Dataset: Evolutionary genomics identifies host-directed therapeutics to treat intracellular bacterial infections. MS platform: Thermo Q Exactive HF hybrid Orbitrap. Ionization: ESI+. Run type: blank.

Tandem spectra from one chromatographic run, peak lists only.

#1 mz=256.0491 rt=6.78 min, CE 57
- vs (60-100%): 86.328,80.742,151.888,114.473,72.966

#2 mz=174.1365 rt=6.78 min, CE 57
- vs (60-100%): 128.131
- m (5-25%): 127.124,108.086,109.092
- w (0-5%): 100.114,110.098,98.010,109.883,95.076

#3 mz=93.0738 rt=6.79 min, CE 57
- vs (60-100%): 67.507,73.126,78.855,67.024

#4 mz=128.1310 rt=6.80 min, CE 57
- vs (60-100%): 128.131
- m (5-25%): 108.086,109.092
- w (0-5%): 97.092,100.114,99.074,109.070,110.098,57.064,96.086,99.107,110.076,98.068,58.070,100.081,56.058,55.055,81.064

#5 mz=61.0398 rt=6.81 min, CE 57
- vs (60-100%): 61.040
- w (0-5%): 56.377,52.340,53.582,51.208,54.830,57.481,52.179,54.093,52.084,52.743,54.719,56.920,58.577,50.271,57.695

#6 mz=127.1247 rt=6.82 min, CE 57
- vs (60-100%): 127.125
- m (5-25%): 108.086,107.079,109.092,98.068,99.074
- w (0-5%): 96.085,109.070,99.108,57.064,108.063

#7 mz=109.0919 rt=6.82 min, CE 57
- vs (60-100%): 109.092
- m (5-25%): 99.074,100.080,57.064

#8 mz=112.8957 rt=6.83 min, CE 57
- vs (60-100%): 112.895,80.060,81.067
- s (25-60%): 85.092,93.113

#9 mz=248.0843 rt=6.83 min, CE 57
- vs (60-100%): 218.802
- s (25-60%): 154.674,85.879,97.177,72.725

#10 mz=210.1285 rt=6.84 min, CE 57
- vs (60-100%): 192.096
- s (25-60%): 150.085,193.102,122.090,191.089,151.091
- m (5-25%): 148.106,123.096,149.079,121.083,147.098,95.079,94.073,118.073,120.076,119.079,146.091,210.130

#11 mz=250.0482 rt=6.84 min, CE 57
- vs (60-100%): 250.048
- m (5-25%): 113.898,222.234,218.969,69.092

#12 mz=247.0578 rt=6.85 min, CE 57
- vs (60-100%): 247.058
- m (5-25%): 229.647,243.667,177.203,180.688,61.746,95.060,71.216

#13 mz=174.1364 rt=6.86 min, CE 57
- vs (60-100%): 128.131
- m (5-25%): 127.125,109.092,108.086,174.137
- w (0-5%): 110.098,99.074,100.114,97.092,137.087,109.070,113.087,96.086,57.064,107.079,157.110

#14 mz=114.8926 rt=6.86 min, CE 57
- vs (60-100%): 114.893
- s (25-60%): 70.065,96.080,57.933,55.073

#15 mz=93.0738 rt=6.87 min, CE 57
- vs (60-100%): 73.855,86.489,52.876,90.966,90.528

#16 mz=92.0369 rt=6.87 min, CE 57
- vs (60-100%): 67.497,87.677

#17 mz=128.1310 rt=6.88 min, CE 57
- vs (60-100%): 128.131
- m (5-25%): 108.086,109.092,99.075
- w (0-5%): 100.114,97.092,109.070,57.064,110.098,96.085,98.068,100.081,99.108,108.064,110.076,81.064,56.057,58.070

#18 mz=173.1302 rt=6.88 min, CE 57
- vs (60-100%): 127.125
- m (5-25%): 108.085,126.118,107.079
- w (0-5%): 173.130,109.092,136.080,90.904,123.901

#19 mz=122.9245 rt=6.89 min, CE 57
- vs (60-100%): 80.049,81.280
- s (25-60%): 75.786,76.989

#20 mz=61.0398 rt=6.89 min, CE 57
- vs (60-100%): 61.040
- w (0-5%): 52.842,56.100

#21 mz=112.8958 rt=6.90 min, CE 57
- vs (60-100%): 112.896
- m (5-25%): 108.186,104.684

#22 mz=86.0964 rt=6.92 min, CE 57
- vs (60-100%): 86.097,86.060

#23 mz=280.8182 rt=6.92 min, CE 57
- vs (60-100%): 112.896
- m (5-25%): 116.830,139.131,84.227,57.853,52.984,55.397

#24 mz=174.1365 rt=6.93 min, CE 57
- vs (60-100%): 128.131
- m (5-25%): 127.125,109.092,108.086,174.139
- w (0-5%): 110.098,137.087,113.087,99.074,97.092,96.086,100.114,55.925,58.070,109.070,119.839,59.003

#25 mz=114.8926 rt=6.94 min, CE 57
- vs (60-100%): 114.893
- s (25-60%): 51.215,104.626,54.770

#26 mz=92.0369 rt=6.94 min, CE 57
- vs (60-100%): 52.019
- s (25-60%): 75.347,65.807

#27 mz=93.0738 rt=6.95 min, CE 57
- vs (60-100%): 82.549,76.403,69.671,55.964,76.150,75.081,53.809

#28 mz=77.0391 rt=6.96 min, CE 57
- vs (60-100%): 51.023
- s (25-60%): 77.038,53.039
- m (5-25%): 50.015,62.741

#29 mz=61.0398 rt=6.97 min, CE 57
- vs (60-100%): 61.040

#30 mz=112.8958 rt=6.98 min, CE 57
- vs (60-100%): 109.765,112.895,56.182
